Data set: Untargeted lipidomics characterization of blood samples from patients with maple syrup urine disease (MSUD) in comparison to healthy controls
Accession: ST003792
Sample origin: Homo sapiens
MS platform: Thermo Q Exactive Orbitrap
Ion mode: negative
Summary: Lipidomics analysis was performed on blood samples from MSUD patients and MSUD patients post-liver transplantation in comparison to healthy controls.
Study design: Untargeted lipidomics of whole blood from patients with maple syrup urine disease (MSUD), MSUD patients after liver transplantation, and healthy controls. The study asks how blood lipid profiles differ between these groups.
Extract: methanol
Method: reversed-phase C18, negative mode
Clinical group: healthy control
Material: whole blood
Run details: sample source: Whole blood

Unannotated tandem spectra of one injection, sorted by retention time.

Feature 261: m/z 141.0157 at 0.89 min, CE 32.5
Intense (> 50 %): 59.012

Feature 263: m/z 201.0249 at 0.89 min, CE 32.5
Faint (≤ 15 %): 157.034, 159.014 | Moderate (15–50 %): 201.025 | Intense (> 50 %): 59.012

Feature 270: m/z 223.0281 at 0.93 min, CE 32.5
Faint (≤ 15 %): 116.954 | Moderate (15–50 %): 59.012 | Intense (> 50 %): 223.028

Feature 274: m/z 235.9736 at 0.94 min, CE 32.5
Faint (≤ 15 %): 91.029, 108.149, 143.179, 191.983, 208.950, 235.973 | Intense (> 50 %): 59.012

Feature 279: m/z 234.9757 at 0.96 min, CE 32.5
Faint (≤ 15 %): 131.972, 148.938, 207.952, 234.975 | Intense (> 50 %): 59.012

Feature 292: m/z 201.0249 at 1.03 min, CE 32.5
Faint (≤ 15 %): 157.035, 159.014 | Moderate (15–50 %): 201.025 | Intense (> 50 %): 59.012

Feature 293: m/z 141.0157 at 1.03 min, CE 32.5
Intense (> 50 %): 59.012

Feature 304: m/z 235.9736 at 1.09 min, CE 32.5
Faint (≤ 15 %): 60.016, 191.983, 208.949, 235.973 | Intense (> 50 %): 59.012

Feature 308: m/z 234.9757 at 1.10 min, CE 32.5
Faint (≤ 15 %): 148.938, 174.953, 207.951, 234.975 | Intense (> 50 %): 59.012

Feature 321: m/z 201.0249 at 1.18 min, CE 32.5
Faint (≤ 15 %): 157.034, 159.014 | Moderate (15–50 %): 201.025 | Intense (> 50 %): 59.012

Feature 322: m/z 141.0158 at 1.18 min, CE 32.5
Intense (> 50 %): 59.012

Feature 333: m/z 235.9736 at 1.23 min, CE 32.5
Faint (≤ 15 %): 191.983, 208.950 | Intense (> 50 %): 59.012

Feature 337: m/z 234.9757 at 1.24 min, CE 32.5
Faint (≤ 15 %): 174.954, 175.962, 207.952 | Intense (> 50 %): 59.012

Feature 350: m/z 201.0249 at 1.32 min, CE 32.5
Faint (≤ 15 %): 157.034, 159.014 | Moderate (15–50 %): 201.025 | Intense (> 50 %): 59.012

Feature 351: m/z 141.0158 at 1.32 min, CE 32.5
Intense (> 50 %): 59.012

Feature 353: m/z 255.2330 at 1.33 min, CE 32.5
Intense (> 50 %): 255.233

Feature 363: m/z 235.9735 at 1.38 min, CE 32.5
Faint (≤ 15 %): 191.983, 208.949 | Intense (> 50 %): 59.012

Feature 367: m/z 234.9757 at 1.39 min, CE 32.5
Faint (≤ 15 %): 138.101, 207.952, 234.974 | Intense (> 50 %): 59.012

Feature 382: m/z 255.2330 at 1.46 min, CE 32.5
Faint (≤ 15 %): 153.888 | Intense (> 50 %): 255.233

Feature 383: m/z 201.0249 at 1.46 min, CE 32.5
Faint (≤ 15 %): 157.035, 159.015 | Moderate (15–50 %): 201.025 | Intense (> 50 %): 59.012

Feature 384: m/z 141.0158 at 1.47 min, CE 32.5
Intense (> 50 %): 59.012

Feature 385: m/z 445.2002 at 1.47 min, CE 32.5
Faint (≤ 15 %): 57.986, 94.035, 137.857, 177.106, 385.178 | Moderate (15–50 %): 355.168 | Intense (> 50 %): 59.012

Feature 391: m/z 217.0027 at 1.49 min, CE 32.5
Faint (≤ 15 %): 56.004, 61.069 | Moderate (15–50 %): 174.991, 217.003 | Intense (> 50 %): 59.012

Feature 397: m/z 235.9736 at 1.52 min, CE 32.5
Faint (≤ 15 %): 60.016, 191.983, 208.949 | Intense (> 50 %): 59.012

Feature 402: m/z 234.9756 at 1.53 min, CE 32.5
Faint (≤ 15 %): 148.938, 204.853, 207.952, 234.975 | Intense (> 50 %): 59.012

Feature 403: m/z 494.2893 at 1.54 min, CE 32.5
Faint (≤ 15 %): 67.098, 78.957, 157.086, 196.038, 279.233, 297.212, 494.289 | Intense (> 50 %): 297.244

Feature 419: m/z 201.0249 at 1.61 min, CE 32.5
Faint (≤ 15 %): 157.035, 159.014 | Moderate (15–50 %): 201.025 | Intense (> 50 %): 59.012

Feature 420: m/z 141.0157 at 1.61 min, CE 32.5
Intense (> 50 %): 59.012

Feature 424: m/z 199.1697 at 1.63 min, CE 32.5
Faint (≤ 15 %): 86.013, 123.019, 124.912 | Intense (> 50 %): 199.170

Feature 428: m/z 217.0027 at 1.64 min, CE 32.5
Faint (≤ 15 %): 132.981 | Moderate (15–50 %): 174.992, 217.002 | Intense (> 50 %): 59.012

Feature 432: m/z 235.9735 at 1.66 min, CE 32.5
Faint (≤ 15 %): 191.982, 208.950, 235.974 | Intense (> 50 %): 59.012

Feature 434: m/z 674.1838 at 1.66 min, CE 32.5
Faint (≤ 15 %): 52.902, 82.945, 293.256, 317.324 | Moderate (15–50 %): 415.935, 570.179 | Intense (> 50 %): 511.158, 602.161

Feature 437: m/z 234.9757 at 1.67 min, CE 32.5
Faint (≤ 15 %): 131.971, 148.938, 207.951 | Intense (> 50 %): 59.012

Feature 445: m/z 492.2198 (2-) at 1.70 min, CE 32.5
Faint (≤ 15 %): 80.228, 81.627, 89.430, 109.064, 115.012, 150.232, 175.891, 243.496, 272.089, 277.218 | Moderate (15–50 %): 78.957, 91.567, 128.034, 143.045, 160.006, 254.077, 295.229, 419.256, 437.265, 591.327 | Intense (> 50 %): 152.995, 283.264, 306.076

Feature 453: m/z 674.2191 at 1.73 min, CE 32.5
Faint (≤ 15 %): 66.909, 149.828, 367.341, 396.818, 427.187, 510.152, 525.173, 652.047, 669.459 | Moderate (15–50 %): 511.159, 526.183, 570.171 | Intense (> 50 %): 602.163

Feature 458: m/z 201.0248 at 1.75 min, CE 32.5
Faint (≤ 15 %): 157.035, 159.015 | Moderate (15–50 %): 201.025 | Intense (> 50 %): 59.012

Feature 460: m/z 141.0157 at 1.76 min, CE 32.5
Intense (> 50 %): 59.012

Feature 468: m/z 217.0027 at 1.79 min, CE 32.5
Faint (≤ 15 %): 147.997, 160.924 | Moderate (15–50 %): 174.991, 217.002 | Intense (> 50 %): 59.012

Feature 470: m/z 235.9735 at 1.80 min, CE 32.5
Faint (≤ 15 %): 53.938, 68.040, 153.161, 191.983, 208.950, 235.974 | Intense (> 50 %): 59.012

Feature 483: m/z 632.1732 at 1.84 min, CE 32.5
Faint (≤ 15 %): 158.081, 219.075 | Moderate (15–50 %): 511.160, 526.183, 545.435, 570.174 | Intense (> 50 %): 602.161

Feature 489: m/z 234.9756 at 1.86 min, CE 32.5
Faint (≤ 15 %): 104.922, 114.123, 148.939, 207.952, 234.975 | Intense (> 50 %): 59.012

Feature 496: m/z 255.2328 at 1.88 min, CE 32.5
Faint (≤ 15 %): 255.192, 255.200 | Intense (> 50 %): 255.233

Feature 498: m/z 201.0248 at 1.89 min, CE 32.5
Faint (≤ 15 %): 157.035, 159.014 | Moderate (15–50 %): 201.025 | Intense (> 50 %): 59.012

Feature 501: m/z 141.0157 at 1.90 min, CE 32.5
Intense (> 50 %): 59.012

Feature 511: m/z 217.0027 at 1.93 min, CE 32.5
Faint (≤ 15 %): 58.909 | Moderate (15–50 %): 174.992, 217.002 | Intense (> 50 %): 59.012

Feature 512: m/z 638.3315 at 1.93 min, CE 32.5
Faint (≤ 15 %): 58.054, 87.044, 94.020, 96.968, 115.983, 131.033, 136.871, 311.784, 551.300 | Moderate (15–50 %): 283.264, 437.267 | Intense (> 50 %): 78.957, 152.995

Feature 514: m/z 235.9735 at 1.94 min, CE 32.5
Faint (≤ 15 %): 60.016, 90.867, 191.983, 208.949 | Intense (> 50 %): 59.012

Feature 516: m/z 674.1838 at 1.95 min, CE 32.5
Faint (≤ 15 %): 85.095, 131.935, 152.994, 165.896 | Moderate (15–50 %): 511.162, 526.181, 570.172 | Intense (> 50 %): 602.163

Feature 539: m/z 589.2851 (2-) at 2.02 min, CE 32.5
Faint (≤ 15 %): 90.328, 91.567, 92.409, 106.310, 123.383, 160.007, 177.032, 179.046, 206.621, 254.079, 284.267, 352.468, 437.264, 475.006, 535.779, 621.721, 653.775, 754.824, 785.460, 1168.050 | Moderate (15–50 %): 128.034, 272.088, 306.077, 419.259 | Intense (> 50 %): 143.045, 152.994, 283.264

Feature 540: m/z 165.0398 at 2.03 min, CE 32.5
Faint (≤ 15 %): 74.989, 91.020, 93.000, 121.028 | Moderate (15–50 %): 165.040 | Intense (> 50 %): 149.008

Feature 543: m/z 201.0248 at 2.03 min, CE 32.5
Faint (≤ 15 %): 87.007, 157.035 | Moderate (15–50 %): 201.025 | Intense (> 50 %): 59.012
